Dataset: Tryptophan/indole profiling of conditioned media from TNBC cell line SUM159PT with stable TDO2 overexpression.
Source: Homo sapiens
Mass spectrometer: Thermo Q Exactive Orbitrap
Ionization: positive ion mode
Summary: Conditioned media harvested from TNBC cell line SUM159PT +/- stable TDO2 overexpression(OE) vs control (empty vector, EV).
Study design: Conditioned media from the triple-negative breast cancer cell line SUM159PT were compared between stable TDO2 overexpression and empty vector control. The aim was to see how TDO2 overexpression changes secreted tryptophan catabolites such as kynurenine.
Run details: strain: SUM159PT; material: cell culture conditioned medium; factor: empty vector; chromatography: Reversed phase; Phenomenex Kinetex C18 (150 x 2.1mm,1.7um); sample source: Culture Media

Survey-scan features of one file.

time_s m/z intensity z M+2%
36 940.818 3.1e5 - -
36 270.977 2.8e5 - -
36 449.010 2.6e5 - -
36 733.847 2.6e5 - -
36 644.831 2.0e5 - -
36 665.859 2.0e5 - -
36 699.854 1.9e5 - -
36 631.866 1.8e5 - -
36 601.383 1.7e5 - -
36 767.841 1.6e5 - -
36 666.987 1.4e5 - -
36 720.960 1.2e5 - -
36 801.835 1.2e5 - -
36 848.793 9.8e4 - -
36 508.903 8.6e4 - -
36 161.128 8.6e4 - -
36 186.118 8.6e4 - -
36 974.812 5.8e5 - -
36 694.994 4.2e5 - -
36 676.856 3.9e5 - -
36 336.015 3.9e5 - -
36 872.831 3.8e5 - -
36 627.007 3.7e5 - -
36 642.862 3.5e5 - -
36 786.824 3.4e5 - -
36 245.048 3.2e5 - -
36 70.540 3.2e5 - -
36 516.997 3.2e5 - -
36 744.843 3.2e5 - -
36 778.837 3.1e5 - -
36 710.849 2.8e5 - -
36 854.811 2.7e5 - -
36 737.358 2.7e5 - -
36 463.025 2.7e5 - -
36 381.023 2.6e5 - -
36 762.981 2.6e5 - -
36 562.953 2.5e5 - -
36 268.027 2.5e5 - -
36 635.377 2.4e5 - -
36 160.968 2.2e5 - -
36 584.985 2.1e5 - -
36 812.830 2.0e5 - -
36 922.799 2.0e5 - -
36 880.818 1.8e5 - -
36 404.002 1.8e5 - -
36 85.648 1.7e5 - -
36 471.989 1.7e5 - -
36 599.000 1.6e5 - -
36 539.977 1.6e5 - -
36 607.964 1.6e5 - -
36 532.894 1.5e5 - -
36 734.975 1.4e5 - -
36 830.969 1.3e5 - -
36 380.898 1.2e5 - -
36 826.968 5.6e5 - -
36 662.934 4.0e5 - -
36 894.955 3.9e5 - -
36 105.042 3.7e5 - -
36 504.867 2.6e5 - -
36 258.899 2.0e5 - -
36 669.370 2.0e5 - -
36 220.080 1.1e5 - -
37 436.879 4.5e5 - -
37 135.003 4.3e5 - -
37 322.886 3.9e5 - -
37 368.892 3.6e5 - -
37 254.899 3.5e5 - -
37 235.056 2.7e5 - -
37 547.150 2.0e5 - -
37 395.002 1.9e5 - -
37 285.988 1.7e5 - -
37 318.079 1.4e5 - -
37 189.062 1.1e5 - -
37 82.026 1.1e5 - -
37 155.079 5.6e5 - -
37 558.856 5.1e5 - -
37 327.015 4.9e5 - -
37 150.014 4.7e5 - -
37 435.018 3.5e5 - -
37 186.912 3.5e5 - -
37 433.092 3.4e5 - -
37 199.991 2.7e5 - -
37 381.078 2.3e5 - -
37 259.027 2.2e5 - -
37 181.073 1.5e5 - -
37 278.922 1.0e5 - -
37 177.025 5.7e5 - -
37 120.003 5.3e5 - -
37 478.999 4.3e5 - -
37 679.124 4.1e5 - -
37 324.096 4.1e5 - -
37 345.029 3.8e5 - -
37 348.079 3.6e5 - -
37 546.987 3.5e5 - -
37 180.074 3.4e5 - -
37 279.059 3.1e5 - -
37 245.063 3.0e5 - -
37 479.162 2.4e5 - -
37 65.271 2.3e5 - -
37 301.141 1.6e5 - -
